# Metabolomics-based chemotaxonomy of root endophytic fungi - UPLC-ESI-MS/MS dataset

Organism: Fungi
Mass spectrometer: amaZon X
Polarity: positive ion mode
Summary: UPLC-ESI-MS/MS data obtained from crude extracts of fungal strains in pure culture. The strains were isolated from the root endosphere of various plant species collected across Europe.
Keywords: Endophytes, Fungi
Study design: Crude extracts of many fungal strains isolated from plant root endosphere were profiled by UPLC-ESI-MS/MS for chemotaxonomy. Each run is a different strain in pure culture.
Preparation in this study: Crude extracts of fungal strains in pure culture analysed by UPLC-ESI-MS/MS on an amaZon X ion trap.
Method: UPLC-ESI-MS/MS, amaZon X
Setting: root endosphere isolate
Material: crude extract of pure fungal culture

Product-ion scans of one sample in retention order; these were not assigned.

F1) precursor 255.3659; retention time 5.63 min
m/z (Th)	Relative
121.0675	38
123.1333	999
124.1241	161
154.1082	63
218.2019	92
237.0682	63

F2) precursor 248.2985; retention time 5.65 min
m/z (Th)	Relative
121.1200	31
123.1661	999
134.9904	120
140.1556	108
146.0217	33
147.0220	34
171.1470	35
176.9502	54
187.0357	36
191.1154	33
205.0227	37
221.0912	258
226.8966	55
228.9800	156
230.0415	92
231.1105	116
235.9279	82

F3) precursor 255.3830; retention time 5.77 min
m/z (Th)	Relative
112.1157	301
121.0941	146
124.0855	230
151.1468	257
162.9907	302
181.1884	357
190.9782	999
193.0002	186
196.9372	369
206.8034	177
209.1096	150
210.2148	155
210.9635	574
211.9360	380
213.0079	285
214.1520	329
214.8047	180
222.1026	344
226.9915	541
232.9595	248
235.8862	319
236.1201	215
236.8948	783
237.1825	404
237.9633	225
238.9981	269

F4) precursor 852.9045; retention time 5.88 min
m/z (Th)	Relative
398.3311	379
399.3451	225
612.5841	51
706.4429	963
707.3939	999
708.4238	675
733.0019	52
784.3347	87
821.4595	69
825.1160	113
828.1450	53
850.5244	494
850.6680	104
850.9006	84

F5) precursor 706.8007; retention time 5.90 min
m/z (Th)	Relative
366.3837	95
380.3349	69
398.3523	333
399.3736	268
481.0536	90
503.8030	66
529.1781	104
560.3640	999
561.2950	405
562.3401	209
563.2688	65
624.0584	102
640.6781	81
643.1121	112
643.8579	56
645.8159	76
662.0873	56
672.1967	143
674.9799	74
676.8080	69
683.5853	67
683.9091	82
687.3159	107
688.1737	101
688.9263	56
689.2807	61
690.0482	94
697.3969	68

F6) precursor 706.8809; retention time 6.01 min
m/z (Th)	Relative
398.3645	940
399.4064	548
462.0219	415
560.3384	738
561.3108	984
562.3911	489
565.5220	453
576.9531	525
588.2726	400
593.8794	446
619.9727	348
628.8845	334
646.1979	775
659.7862	373
660.3132	584
661.0090	367
666.4520	505
672.0245	538
687.2542	761
687.5027	393
687.8074	401
688.2202	623
688.5198	385
688.7865	343
689.2205	999
689.5572	438
690.2093	474
696.3617	358

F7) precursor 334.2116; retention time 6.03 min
m/z (Th)	Relative
114.1233	595
121.0168	170
131.1319	999
150.0844	63
157.1618	609
178.0042	86
202.9028	134
204.0222	206
214.1677	585
215.2240	73
220.9291	198
223.0393	67
236.0071	69
250.0391	111
253.2414	84
272.1519	52
274.1009	91
274.8982	53
275.1069	144
277.8563	54
285.1569	65
289.1279	112
290.1126	289
292.0897	158
292.3104	92
315.1538	120
316.1518	187
317.2636	104

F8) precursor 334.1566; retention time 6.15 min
m/z (Th)	Relative
120.9777	357
131.0461	999
133.1465	219
212.9234	341
214.0831	217
221.0636	371
232.1795	224
235.9110	461
243.9279	337
267.0323	237
270.0577	271
271.0457	265
275.1162	274
276.0632	677
277.2748	241
279.0588	248
287.0037	402
288.0088	499
289.0731	866
289.9266	249
290.9608	292
299.1129	309
309.7188	206
313.7224	300
314.9840	343
316.1453	287
318.8196	208
332.3416	231

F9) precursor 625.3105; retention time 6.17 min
m/z (Th)	Relative
337.0406	59
364.0234	67
459.9305	38
460.2451	73
461.1884	41
462.1609	87
463.1517	89
487.0696	78
488.0726	999
489.0804	220
490.2120	79
509.1065	41
528.0563	43
541.0063	41
562.0683	63
576.6979	39
577.2404	44
579.0466	37
579.6381	54
580.7800	45
581.9835	44
592.2325	37
604.4730	67
606.0698	123
606.9949	80
607.2065	42
607.7903	68
608.1582	56

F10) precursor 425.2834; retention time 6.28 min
m/z (Th)	Relative
159.0186	91
175.0887	999
176.1559	73
233.1119	689
251.1375	549
290.7820	75
291.0119	217
292.0033	103
293.0242	90
308.9608	80
310.1436	128
316.1663	125
338.2161	105
349.2196	73
363.0321	74
367.1996	370
368.1673	74
377.9164	71
380.1179	121
381.0797	150
389.2345	146
391.2932	107
405.2325	270
406.1465	270
407.2422	490
408.0794	89
408.3447	101
409.2767	75

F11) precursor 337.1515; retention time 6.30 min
m/z (Th)	Relative
100.0858	52
115.0540	63
143.0500	192
189.0227	637
203.0804	30
205.1259	999
221.0601	178
231.0486	225
236.9961	34
237.1886	41
249.0288	253
263.9878	54
266.1222	40
267.0555	617
267.9890	35
291.8813	71
293.0891	37
311.8021	33
318.1619	50
319.0852	105
320.0735	32

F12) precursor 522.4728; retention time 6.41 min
m/z (Th)	Relative
223.0530	37
260.1097	159
272.0159	94
278.0791	48
287.0437	144
288.0474	999
289.0200	285
290.0193	51
291.1356	74
304.9770	205
306.0286	149
307.8997	48
331.1198	58
354.0023	48
368.9956	157
369.9757	88
440.2597	40
476.1067	59
479.0535	37
487.2923	36
489.0249	50
502.8222	57
503.1854	158
503.7318	53
504.1424	398
504.8326	46
505.1644	224
506.1866	67

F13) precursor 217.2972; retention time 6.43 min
m/z (Th)	Relative
107.1353	255
109.1257	60
121.1603	73
125.1330	46
133.1296	155
137.1286	179
142.0879	34
156.1511	198
157.1116	59
161.0838	405
162.0953	44
166.0721	149
175.0321	31
184.0832	999
185.0911	169
189.1353	135
198.0567	359
199.1064	218
200.1606	31

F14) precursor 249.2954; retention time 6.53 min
m/z (Th)	Relative
119.1461	49
137.1394	42
147.1124	999
148.1088	95
161.0697	65
165.0965	115
175.1100	71
185.1199	47
189.1361	91
203.1314	170
213.0928	182
231.0866	571
232.0759	68

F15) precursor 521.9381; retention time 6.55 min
m/z (Th)	Relative
271.1075	832
272.0918	999
273.1043	274

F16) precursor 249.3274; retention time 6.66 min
m/z (Th)	Relative
119.1195	57
147.0788	999
148.0513	61
161.1242	43
165.0407	115
175.1017	58
179.0446	31
185.1573	53
189.1485	73
203.1325	135
213.1019	107
231.0821	574
232.1414	50

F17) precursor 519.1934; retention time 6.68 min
m/z (Th)	Relative
229.1173	114
245.0284	146
271.0828	772
271.1918	159
329.0181	147
389.1847	387
390.1747	177
406.1726	165
430.0493	139
431.0908	199
445.2015	121
456.0485	152
459.0187	128
461.2321	225
474.2206	457
482.2051	126
483.0383	184
483.2632	203
492.1420	117
497.5465	180
500.2435	499
501.1116	999
502.0295	305
502.3243	649
503.1485	334
503.3261	211
510.7960	118
511.6037	111

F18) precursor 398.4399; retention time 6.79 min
m/z (Th)	Relative
131.9592	229
142.0542	290
157.1618	475
203.0987	343
211.0935	283
225.1258	375
241.0289	226
253.1049	278
257.0811	429
258.7218	261
267.1797	291
281.0510	336
305.0291	283
310.0966	704
311.0992	480
327.2105	403
337.1467	507
338.0594	635
339.2400	260
343.2207	239
351.2671	474
353.0662	511
356.1954	403
361.2348	309
379.1914	828
380.1179	999
380.3394	427
381.2673	627

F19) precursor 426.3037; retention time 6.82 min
m/z (Th)	Relative
213.0827	44
217.0481	49
239.1499	54
249.1577	72
267.1595	75
283.1547	52
285.2058	70
299.1013	49
310.1719	50
313.1785	47
338.1736	58
356.1024	46
367.2970	52
368.3509	52
371.2020	58
379.2393	56
380.1848	48
381.1679	51
389.2019	236
391.1977	122
395.2419	58
397.3451	46
404.0991	50
406.4953	46
407.2477	999
408.2091	300
409.2334	749
410.0735	88

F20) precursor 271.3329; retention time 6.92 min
m/z (Th)	Relative
100.0826	124
110.9286	618
111.1156	195
130.0822	297
135.0484	81
186.2363	66
211.2085	181
213.0844	589
226.0843	525
235.2713	539
238.9333	999
243.2699	268
252.2090	618
254.2395	268
255.2104	437
269.1465	342

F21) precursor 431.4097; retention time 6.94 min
m/z (Th)	Relative
147.0516	47
187.1092	64
216.0862	32
232.0600	999
233.0785	172
278.1695	402
279.1668	42
313.1217	40
371.2590	104
372.1322	36
413.2588	98

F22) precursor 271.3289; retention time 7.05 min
m/z (Th)	Relative
102.1152	223
110.9485	257
126.0845	519
151.0005	338
157.0839	248
171.0217	372
185.1159	226
188.8343	216
199.0836	283
204.9591	245
215.1780	831
225.0539	366
226.0056	641
227.1353	423
227.9723	426
228.1700	539
229.0423	406
238.9038	316
244.1151	297
251.0933	400
253.0458	999
253.2692	261
254.1681	363
255.0527	360
256.9812	349
257.1417	214
257.9905	274

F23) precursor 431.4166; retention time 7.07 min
m/z (Th)	Relative
216.0788	370
232.0662	999
233.0976	93
278.1780	342
279.1431	135
292.0465	98
298.0792	98
310.1388	203
312.1454	120
331.9719	194
368.9576	83
370.1169	127
371.2390	128
377.1530	146
384.0529	131
385.1001	89
389.1210	93
394.2727	193
395.3113	278
396.2070	98
402.1126	90
403.1173	90
403.8571	94
412.0418	209
412.2678	132
413.1804	490
414.2590	330
415.1883	315

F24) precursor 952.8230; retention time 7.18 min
m/z (Th)	Relative
621.1552	134
621.3262	53
639.3481	76
645.2479	38
648.8975	57
734.3643	48
752.0436	43
752.3621	271
781.3033	37
786.2314	40
803.3300	90
821.3652	79
839.3834	56
887.0378	44
904.0325	57
905.5595	39
910.8567	61
911.9575	188
914.9789	38
916.4362	147
916.6173	69
917.3591	84
918.4229	74
927.7399	179
932.2759	207
932.9951	83
934.4649	999
935.4254	466

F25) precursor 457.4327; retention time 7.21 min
m/z (Th)	Relative
259.1611	35
261.0780	45
283.1669	52
301.1473	36
315.1861	36
338.2215	35
359.0398	45
373.2707	37
385.2134	51
391.2789	37
392.2227	42
393.2194	57
396.1281	36
403.2110	128
404.1437	39
405.1205	46
409.1764	51
409.3590	37
410.1022	52
411.1962	66
420.2364	69
421.2318	481
422.2239	152
423.2683	48
438.2118	178
439.2501	999
440.2666	259
441.2202	195

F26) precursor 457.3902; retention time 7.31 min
m/z (Th)	Relative
237.0484	65
247.0936	39
265.1566	45
267.1572	43
273.1474	43
283.1617	72
285.0731	63
303.1964	72
314.2789	37
315.1086	51
359.1490	41
383.2086	56
393.1614	87
403.2451	193
404.1810	65
405.2355	38
411.3075	134
412.2551	38
412.9898	42
420.2535	98
421.2400	583
422.2212	142
423.2411	84
438.2234	200
438.7093	44
439.2377	999
440.1819	224
441.2288	181

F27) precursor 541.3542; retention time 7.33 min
m/z (Th)	Relative
175.0380	735
175.1373	105
217.1737	115
233.0977	999
251.1149	278
290.2602	111
290.7948	229
291.1156	650
309.1608	348
348.1470	125
349.0940	321
367.1173	246
478.1153	114
479.1881	167
481.1664	109
481.9615	265
482.3710	125
483.2475	374
484.1709	311
497.1569	190
499.1163	150
499.9893	148
508.1536	114
522.1360	226
522.9213	220
524.1320	325
524.6797	142
525.1683	191

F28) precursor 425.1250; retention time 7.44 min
m/z (Th)	Relative
203.1284	103
215.1330	111
263.1407	263
265.0951	159
267.1341	229
283.2255	106
285.0995	124
286.1472	102
295.1997	117
299.0989	102
313.1693	170
319.2227	116
355.1678	326
365.2127	126
367.2111	107
369.1765	118
377.2838	99
379.3596	186
387.2715	156
389.2718	375
395.2223	534
396.3582	156
397.2561	231
405.2289	943
406.2158	278
406.9674	100
407.2526	999
408.2459	331

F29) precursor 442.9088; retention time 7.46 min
m/z (Th)	Relative
219.1987	35
265.1048	37
269.1768	35
278.2138	43
279.0806	37
281.1909	34
285.1704	43
301.1876	50
313.1273	52
329.2040	33
345.1809	36
347.2509	40
359.1364	34
367.2175	32
369.1409	31
387.2372	70
389.2690	60
390.2230	35
395.2080	89
397.2036	64
405.2406	184
406.2776	78
407.2765	271
408.2676	122
423.2368	480
424.2378	113
425.2574	999
426.2606	190

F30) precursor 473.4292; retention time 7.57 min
m/z (Th)	Relative
225.0860	41
239.1172	53
247.1288	39
263.1277	68
265.1729	51
279.1099	57
283.1358	74
301.1752	106
327.1368	76
335.1677	35
357.1970	39
391.2021	94
392.1920	36
393.2112	66
401.1747	107
402.2046	40
409.2558	103
419.2308	393
420.1707	118
421.2310	63
427.2094	167
428.2180	35
437.2304	999
438.1928	203
439.2521	133
455.2439	633
456.2202	170
457.2391	103
